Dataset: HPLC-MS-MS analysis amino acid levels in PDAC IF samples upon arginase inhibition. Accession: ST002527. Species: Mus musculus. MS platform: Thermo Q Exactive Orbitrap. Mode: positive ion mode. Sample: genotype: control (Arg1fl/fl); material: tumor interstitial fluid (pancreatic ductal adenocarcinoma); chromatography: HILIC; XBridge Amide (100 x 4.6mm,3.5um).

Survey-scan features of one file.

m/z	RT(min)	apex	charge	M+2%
418.2422	12.12	2.9e4	-	-
291.1794	12.12	2.8e4	-	-
105.0423	12.14	7.0e5	-	-
148.1097	12.14	2.2e5	-	-
207.0503	12.14	1.6e5	-	-
149.1166	12.14	1.3e5	-	-
167.1033	12.14	1.2e5	-	-
185.1405	12.14	7.1e4	-	-
155.1216	12.14	6.9e4	-	-
176.1222	12.14	6.8e4	-	-
199.0906	12.14	6.7e4	-	-
245.0647	12.14	6.6e4	-	-
185.1576	12.14	6.5e4	-	-
147.1204	12.14	6.0e4	-	-
185.0986	12.14	5.6e4	-	-
252.1438	12.14	4.6e4	-	-
147.0926	12.14	4.1e4	-	-
147.1336	12.14	3.7e4	-	-
149.1196	12.14	3.6e4	-	-
184.1299	12.17	5.2e5	-	-
223.0827	12.17	4.3e5	-	-
185.1185	12.17	3.0e5	-	-
185.1338	12.17	2.3e5	-	-
154.1297	12.17	2.0e5	-	-
147.1069	12.17	1.8e5	-	-
137.1163	12.17	1.3e5	-	-
155.1201	12.17	8.6e4	-	-
163.1074	12.17	2.7e4	-	-
124.0756	12.17	2.7e4	-	-
90.0945	12.19	1.6e5	-	-
211.2729	12.19	1.4e5	-	-
157.1309	12.19	5.9e4	-	-
186.1331	12.19	5.8e4	-	-
185.2146	12.19	2.6e4	-	-
84.0807	12.22	4.9e5	-	-
369.2482	12.22	2.1e5	-	-
324.1588	12.22	7.0e4	-	-
167.0481	12.22	4.1e4	-	-
139.3393	12.22	3.3e4	-	-
99.0916	12.22	3.0e4	-	-
222.0794	12.22	2.6e4	-	-
169.0942	12.24	5.1e4	-	-
140.0640	12.24	3.0e4	-	-
239.0787	12.24	2.8e4	-	-
112.0950	12.27	3.1e4	-	-
132.0769	12.27	2.5e4	-	-
370.2522	12.31	3.9e4	-	-
138.1157	12.34	3.7e4	-	-
148.1183	12.34	2.9e4	-	-
146.1589	12.36	5.0e4	-	-
140.1659	12.36	3.9e4	-	-
444.4035	12.36	2.7e4	-	-
166.0513	12.36	2.4e4	-	-
176.0918	12.39	3.0e4	-	-
140.1028	12.49	2.5e5	-	-
209.1281	12.49	3.5e4	-	-
375.0973	12.49	2.7e4	-	-
184.0645	12.51	3.2e4	-	-
325.1599	12.54	7.3e4	-	-
82.9448	12.66	6.5e4	-	-
218.9429	12.66	3.0e4	-	-
123.0552	12.68	6.9e5	-	-
140.1284	12.68	4.2e4	-	-
139.1230	12.74	2.8e4	-	-
146.1591	12.86	4.1e4	-	-
89.0708	12.86	3.1e4	-	-
175.1440	12.89	6.9e5	1	-
202.9691	12.96	4.3e4	-	-
117.1134	12.99	1.4e5	-	-
122.0794	13.01	4.6e4	-	-
298.1867	13.04	5.9e4	-	-
251.1994	13.04	3.3e4	-	-
367.0931	13.04	2.6e4	-	-
286.2484	13.07	1.9e5	1	-
155.0870	13.07	6.7e4	-	-
351.1574	13.09	5.0e4	-	-
146.1708	13.12	6.1e4	-	-
159.1489	13.12	4.8e4	-	-
132.1066	13.12	2.6e4	-	-
146.1592	13.17	4.9e4	-	-
140.1429	13.17	2.4e4	-	-
80.9478	13.19	2.0e5	-	-
153.0900	13.19	1.9e5	-	-
186.9951	13.19	3.9e4	-	-
74.0600	13.29	6.9e5	-	-
206.1516	13.50	1.3e5	2	-
146.1586	13.50	5.3e4	-	-
210.1962	13.52	5.2e4	-	-
154.2151	13.62	2.5e4	-	-
146.1711	13.65	6.9e4	-	-
146.1729	13.65	2.9e4	-	-
140.1026	13.65	2.5e4	-	-
146.1591	13.68	7.3e4	-	-
146.1600	13.68	6.9e4	-	-
147.1708	13.68	3.7e4	-	-
160.1805	13.68	2.5e4	-	-
122.0936	13.68	2.5e4	-	-
372.3465	13.73	5.2e4	-	-
123.0552	13.75	5.8e5	-	-
344.3155	13.75	3.2e4	-	-
